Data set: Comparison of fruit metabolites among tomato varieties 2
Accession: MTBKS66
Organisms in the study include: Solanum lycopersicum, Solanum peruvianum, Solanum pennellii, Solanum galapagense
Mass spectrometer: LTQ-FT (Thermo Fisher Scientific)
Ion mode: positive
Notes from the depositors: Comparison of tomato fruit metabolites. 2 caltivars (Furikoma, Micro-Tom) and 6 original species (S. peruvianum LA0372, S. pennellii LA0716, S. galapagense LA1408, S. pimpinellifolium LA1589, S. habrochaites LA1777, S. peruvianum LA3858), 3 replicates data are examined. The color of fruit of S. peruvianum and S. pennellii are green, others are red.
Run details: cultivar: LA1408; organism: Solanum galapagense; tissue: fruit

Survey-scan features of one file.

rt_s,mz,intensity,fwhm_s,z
3043,810.384,8.9e3,19,-
3043,609.240,6.4e3,12,-
3045,1132.744,1.0e4,17,-
3046,382.030,1.8e4,84,-
3046,539.625,1.1e4,29,-
3046,1102.667,6.2e3,21,-
3049,308.001,2.4e4,15,-
3049,811.402,9.6e3,32,-
3051,1392.867,1.1e4,53,-
3051,540.957,4.9e3,14,-
3053,359.743,8.6e3,11,-
3054,761.582,1.3e4,29,-
3054,380.042,7.8e3,17,-
3054,786.576,6.8e3,15,-
3058,249.206,1.6e4,57,-
3058,429.374,1.0e4,15,-
3060,215.848,9.7e3,13,-
3062,359.748,1.2e4,40,-
3062,673.483,9.9e3,23,-
3062,611.277,5.2e3,19,-
3064,380.039,1.1e4,13,-
3066,759.557,2.8e4,144,-
3066,1366.852,2.2e4,44,-
3066,1101.663,7.6e3,15,-
3068,236.178,6.2e3,17,-
3073,381.036,3.0e4,51,-
3073,309.998,2.6e4,42,-
3073,810.436,6.9e3,11,-
3075,742.543,1.8e4,50,-
3075,806.558,1.8e4,48,-
3075,832.575,1.1e4,48,-
3075,818.416,1.0e4,13,2
3075,378.020,6.6e3,40,-
3077,758.588,2.8e4,135,-
3077,758.508,6.4e3,46,-
3079,811.402,1.0e4,10,-
3081,758.553,5.4e4,147,-
3081,540.623,7.1e3,29,-
3083,1367.855,1.9e4,51,-
3083,539.614,1.1e4,40,-
3083,235.175,9.5e3,15,-
3083,235.175,6.1e3,17,-
3085,380.043,8.3e3,17,-
3085,673.482,5.0e3,8,-
3089,540.604,1.4e4,80,-
3089,380.042,6.2e3,15,-
3090,470.358,7.8e3,34,-
3090,376.050,5.8e3,23,-
3092,760.560,6.9e3,21,-
3092,381.032,5.7e3,8,-
3094,236.178,6.7e3,27,-
3096,784.557,2.0e4,9,1
3096,816.580,1.6e4,77,-
3096,758.600,1.6e4,84,-
3096,266.233,1.3e4,32,-
3098,810.900,1.6e4,13,-
3098,539.621,1.5e4,15,-
3098,359.751,1.0e4,7,-
3100,609.312,8.0e3,55,-
3100,379.030,4.7e3,19,-
3102,610.302,7.2e3,17,-
3103,381.036,2.2e4,7,-
3103,759.592,1.2e4,87,-
3103,782.553,1.0e4,26,-
3105,759.544,1.1e4,11,-
3109,784.557,1.5e4,15,-
3109,782.591,6.5e3,34,-
3111,1132.742,9.6e3,9,-
3113,615.511,9.5e3,26,-
3115,616.505,4.9e4,35,1
3115,309.998,2.7e4,36,-
3115,853.817,6.7e3,9,-
3117,939.610,4.8e4,37,1
3117,489.281,2.2e4,37,2
3117,615.488,2.1e4,32,-
3117,961.591,1.3e4,28,-
3117,777.536,1.2e4,17,-
3117,541.616,1.1e4,20,-
3118,957.639,4.1e4,39,-
3118,266.233,1.2e4,24,-
3118,1103.711,1.2e4,56,-
3118,784.618,1.0e4,15,-
3118,470.358,8.1e3,9,-
3118,378.020,7.2e3,44,-
3118,759.604,7.1e3,11,-
3120,308.001,3.0e4,20,-
3120,309.998,2.9e4,9,-
3120,311.995,1.2e4,15,-
3120,806.557,1.1e4,15,-
3120,956.606,9.9e3,30,-
3120,1070.814,7.6e3,24,-
3120,758.506,5.9e3,30,-
3120,376.023,5.3e3,22,-
3122,616.491,9.7e3,28,-
3122,1123.605,8.4e3,24,-
3122,760.559,7.6e3,9,-
3122,540.930,5.0e3,22,-
3124,609.292,5.1e4,192,-
3124,959.083,1.4e4,24,-
3124,541.275,9.5e3,20,-
3126,956.636,8.1e4,37,-
3126,796.555,1.2e4,24,-
3128,1070.860,2.2e4,22,1
3128,382.030,1.8e4,28,-
3128,1159.762,1.5e4,9,-
3128,378.046,1.3e4,26,-
3128,958.642,1.2e4,39,-
3128,1280.221,1.0e4,19,-
3128,376.050,8.2e3,72,-
3128,611.277,7.2e3,32,-
3130,539.614,1.2e4,22,-
3130,377.047,5.9e3,32,-
3131,759.545,1.1e4,9,-
3131,1101.661,8.6e3,54,-
3137,235.176,9.9e3,9,-
3137,540.957,8.8e3,15,-
3139,308.001,2.7e4,29,-
3139,609.241,7.9e3,50,-
3143,266.233,1.5e4,29,-
3143,783.556,9.4e3,49,-
3143,540.939,9.0e3,33,-
3144,780.558,3.5e4,90,1
3144,1366.849,2.0e4,20,-
3144,1024.642,1.5e4,48,-
3144,376.023,5.9e3,28,-
3144,1118.687,5.6e3,26,-
3146,246.659,1.6e4,13,-
3146,782.589,8.4e3,44,-
3146,469.348,6.9e3,41,-
3148,611.277,8.3e3,42,-
3154,359.747,1.3e4,64,-
3155,811.402,7.4e3,57,-
3155,1123.744,7.0e3,20,-
3157,416.366,9.6e3,13,-
3157,269.813,9.2e3,42,-
3159,818.917,9.2e3,25,-
3161,236.185,7.6e4,9,-
3163,599.412,1.1e4,22,-
3164,381.036,2.6e4,76,-
3164,818.417,1.0e4,16,-
3166,382.030,1.8e4,25,-
3166,810.383,9.9e3,57,-
3166,617.422,9.3e3,24,-
3166,236.178,5.2e3,13,-
3168,309.998,2.4e4,26,-
3168,618.426,7.2e3,7,-
3168,377.046,5.2e3,24,-
3170,415.199,1.1e4,24,-
3172,1254.540,1.1e4,72,-
3172,782.542,1.1e4,31,-
3172,610.214,5.3e3,33,-
3174,408.369,8.2e3,13,-
3174,1124.724,7.1e3,18,-
3174,376.023,6.9e3,18,-
3175,359.750,1.1e4,38,-
3175,380.038,1.1e4,83,-
3175,541.274,4.7e3,11,-
3179,307.996,4.8e3,15,-
3181,699.597,6.1e3,11,-
3183,553.263,1.6e4,20,3
3183,818.416,9.4e3,33,-
3183,607.252,7.3e3,24,-
3185,1141.664,2.2e4,175,-
3188,308.001,2.5e4,46,-
3190,235.175,9.5e3,46,-
3190,609.241,7.4e3,26,-
3190,785.574,4.4e3,16,-
3192,1124.646,1.8e4,97,-
3192,539.618,1.2e4,46,-
3192,470.358,1.0e4,80,-
3192,610.297,8.9e3,46,-
3192,540.448,6.8e3,18,-
3192,379.030,4.9e3,9,-
3194,382.030,1.7e4,28,-
3194,1253.538,1.4e4,81,-
3197,1101.663,7.4e3,20,-
3201,1125.691,3.9e4,189,-
3201,1123.643,3.0e4,122,-
3201,1139.616,1.2e4,90,-
3203,1140.663,5.7e4,191,-
3203,415.199,8.3e3,15,-
3203,540.939,6.8e3,15,-
3208,377.046,6.4e3,26,-
3210,716.570,1.8e4,21,-
3212,810.374,6.1e3,19,-
3212,1123.748,5.3e3,26,-
3214,235.183,4.8e4,8,-
3214,1140.619,1.4e4,17,-
3214,797.580,1.0e4,17,-
3214,1142.660,9.9e3,41,-
3214,617.502,8.0e3,13,-
3216,309.998,2.4e4,32,-
3216,801.552,2.3e4,44,1
3216,1101.659,5.9e3,13,-
3218,717.574,7.9e3,13,-
3218,810.886,7.0e3,36,-
3218,610.304,5.5e3,17,-
3220,817.526,1.5e4,53,-
3220,658.542,9.0e3,25,-
3220,811.614,8.0e3,29,-
